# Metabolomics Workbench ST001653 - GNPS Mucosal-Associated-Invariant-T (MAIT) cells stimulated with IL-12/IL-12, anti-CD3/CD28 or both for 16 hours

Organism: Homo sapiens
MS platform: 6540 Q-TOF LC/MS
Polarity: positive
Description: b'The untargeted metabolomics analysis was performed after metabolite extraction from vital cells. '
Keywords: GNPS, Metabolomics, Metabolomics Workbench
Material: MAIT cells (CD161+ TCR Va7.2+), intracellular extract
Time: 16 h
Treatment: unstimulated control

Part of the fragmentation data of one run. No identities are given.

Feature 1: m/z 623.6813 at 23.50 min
81.034 = 759; 85.026 = 798; 136.063 = 571; 152.056 = 217; 153.056 = 999; 491.797 = 295; 496.719 = 376; 500.194 = 706;
528.688 = 431; 561.784 = 543; 567.267 = 996; 574.406 = 266; 575.828 = 525; 579.605 = 274

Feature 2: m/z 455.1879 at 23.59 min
84.959 = 180; 119.036 = 592; 176.055 = 272; 206.084 = 160; 317.713 = 173; 318.803 = 458; 326.369 = 142; 349.290 = 386;
369.727 = 506; 371.842 = 914; 398.735 = 609; 406.772 = 271; 409.764 = 420; 455.191 = 999

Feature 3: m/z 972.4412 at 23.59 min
97.027 = 999; 617.202 = 351; 743.068 = 383; 814.762 = 177; 857.861 = 187; 871.548 = 191; 891.504 = 282; 898.449 = 564;
902.170 = 245; 909.993 = 703; 917.446 = 639; 930.047 = 333; 931.551 = 154; 935.022 = 671

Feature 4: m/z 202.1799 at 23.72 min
62.979 = 343; 63.063 = 471; 70.066 = 535; 72.937 = 359; 96.960 = 872; 100.967 = 688; 102.943 = 505; 111.889 = 393;
114.956 = 999; 116.950 = 602; 122.946 = 315; 131.074 = 482; 144.903 = 663; 144.938 = 703

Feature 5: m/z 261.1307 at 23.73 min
73.946 = 203; 96.960 = 198; 104.037 = 83; 128.869 = 257; 129.881 = 223; 136.061 = 704; 148.062 = 681; 148.085 = 154;
151.921 = 999; 185.892 = 101; 188.869 = 369; 202.865 = 177; 230.956 = 80; 245.900 = 133

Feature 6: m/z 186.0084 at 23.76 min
73.944 = 127; 77.951 = 80; 84.960 = 110; 86.942 = 65; 96.961 = 999; 97.963 = 70; 99.959 = 86; 100.932 = 49;
100.962 = 100; 101.963 = 148; 112.899 = 42; 130.039 = 41

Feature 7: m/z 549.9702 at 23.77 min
119.034 = 499; 136.059 = 999; 144.065 = 191; 337.416 = 117; 343.908 = 276; 365.661 = 119; 416.771 = 169; 444.810 = 94;
457.713 = 547; 478.765 = 92; 491.164 = 331; 503.666 = 353; 522.295 = 102; 533.660 = 104

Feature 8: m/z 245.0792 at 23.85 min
65.943 = 162; 79.079 = 253; 93.974 = 403; 96.937 = 398; 136.061 = 694; 143.859 = 999; 143.894 = 112; 172.932 = 242;
173.865 = 504; 177.871 = 658; 178.073 = 471; 182.934 = 612; 227.879 = 645; 229.868 = 291

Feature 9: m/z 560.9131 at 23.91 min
137.064 = 666; 160.846 = 234; 192.048 = 668; 235.823 = 145; 444.841 = 224; 457.180 = 343; 460.683 = 333; 464.535 = 226;
465.060 = 358; 482.529 = 150; 483.221 = 999; 484.411 = 162; 501.716 = 261; 552.346 = 203

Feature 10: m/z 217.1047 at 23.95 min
74.938 = 258; 77.036 = 250; 96.959 = 324; 111.044 = 240; 118.918 = 108; 136.930 = 999; 143.916 = 175; 148.911 = 116;
160.912 = 215; 161.112 = 119; 172.861 = 187; 180.920 = 157; 197.867 = 155; 200.919 = 352

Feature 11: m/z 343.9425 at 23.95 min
65.059 = 248; 97.026 = 720; 136.063 = 788; 164.873 = 431; 173.067 = 587; 177.060 = 855; 221.851 = 259; 231.863 = 391;
249.833 = 471; 274.849 = 155; 294.176 = 160; 306.853 = 564; 310.250 = 999; 310.810 = 696

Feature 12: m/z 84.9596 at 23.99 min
69.932 = 999; 69.963 = 69; 77.941 = 229; 79.014 = 213

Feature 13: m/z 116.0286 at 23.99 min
60.985 = 112; 69.934 = 378; 70.066 = 230; 71.983 = 44; 72.936 = 999; 72.984 = 103; 89.939 = 521; 90.903 = 222;
100.946 = 145

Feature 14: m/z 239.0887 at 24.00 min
84.958 = 764; 95.972 = 999; 149.111 = 98; 151.893 = 288; 151.924 = 272; 152.865 = 224; 162.904 = 711; 172.861 = 866;
176.051 = 374; 177.160 = 107; 182.869 = 290; 197.901 = 456; 202.846 = 163; 231.859 = 216
